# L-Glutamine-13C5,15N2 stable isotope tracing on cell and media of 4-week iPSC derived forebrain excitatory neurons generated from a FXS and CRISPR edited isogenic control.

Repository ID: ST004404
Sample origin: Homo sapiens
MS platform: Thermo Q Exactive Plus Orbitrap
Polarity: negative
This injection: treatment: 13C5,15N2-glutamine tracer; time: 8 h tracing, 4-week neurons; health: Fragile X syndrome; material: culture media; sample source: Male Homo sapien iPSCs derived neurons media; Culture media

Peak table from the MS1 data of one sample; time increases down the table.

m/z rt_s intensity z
162.959 720 1.4e5 -
123.044 720 1.2e5 -
176.941 720 1.1e5 -
136.961 720 1.1e5 -
141.020 720 1.1e5 -
170.996 721 1.5e5 -
154.086 721 1.0e5 -
119.035 722 1.3e5 -
125.023 722 1.1e5 -
73.016 724 9.9e4 -
153.066 725 5.2e5 -
154.946 725 1.7e5 -
106.048 725 1.1e5 -
172.957 727 5.6e5 -
170.942 727 1.3e5 -
117.055 728 9.7e4 -
94.003 731 5.8e5 -
115.014 731 2.8e5 -
220.084 731 1.9e5 -
109.003 731 1.8e5 -
231.089 731 1.5e5 -
197.057 731 1.4e5 -
131.043 731 1.3e5 -
106.036 731 1.3e5 -
221.068 731 1.2e5 -
139.014 731 1.2e5 -
215.057 731 1.2e5 -
119.035 731 1.2e5 -
106.044 731 1.2e5 -
188.046 731 1.2e5 -
207.052 731 1.2e5 -
124.014 731 1.1e5 -
112.003 731 1.1e5 -
192.089 731 1.1e5 -
204.077 731 1.1e5 -
195.067 731 1.0e5 -
233.068 731 9.8e4 -
176.065 731 9.7e4 -
117.020 737 3.4e5 -
165.018 737 1.5e5 -
209.009 740 2.2e5 -
76.987 741 2.7e5 -
419.988 744 1.9e5 -
462.004 744 1.6e5 1
358.019 744 1.1e5 -
440.022 746 2.2e5 -
447.942 746 1.8e5 1
307.069 746 1.3e5 -
305.063 746 1.2e5 -
418.041 746 9.8e4 -
364.027 746 2.1e5 -
326.075 746 1.1e5 -
216.051 747 6.5e5 -
663.116 747 5.0e5 1
284.041 747 3.1e5 -
117.020 747 2.9e5 -
424.037 747 1.3e5 1
128.526 747 1.2e5 -
445.942 747 1.1e5 -
641.133 747 1.0e5 1
159.527 748 4.1e5 -
325.080 748 3.1e5 1
685.098 748 1.6e5 1
342.032 748 1.0e5 -
304.057 749 2.7e5 -
324.077 749 1.2e5 -
320.082 750 1.9e5 -
229.084 751 2.2e5 -
241.084 751 2.1e5 -
226.073 751 1.9e5 -
195.067 751 9.9e4 -
227.105 753 1.0e5 -
117.019 754 3.7e5 -
76.003 754 3.0e5 -
265.057 754 1.4e5 -
195.905 757 1.3e5 -
319.064 757 1.0e5 -
313.186 759 1.1e5 -
117.020 760 5.6e5 -
147.030 760 4.6e5 -
225.089 760 3.3e5 -
118.004 760 3.1e5 -
226.073 760 2.7e5 -
232.084 760 2.6e5 -
237.089 760 2.3e5 -
242.105 760 2.2e5 -
182.047 760 2.0e5 -
97.003 760 2.0e5 -
220.084 760 1.7e5 -
267.100 760 1.7e5 -
135.038 760 1.6e5 -
119.035 760 1.5e5 -
194.056 760 1.3e5 -
167.045 760 1.3e5 -
165.066 760 1.1e5 -
145.040 760 1.1e5 -
149.071 760 1.1e5 -
257.079 760 1.1e5 -
226.110 760 1.0e5 -
106.043 760 1.0e5 -
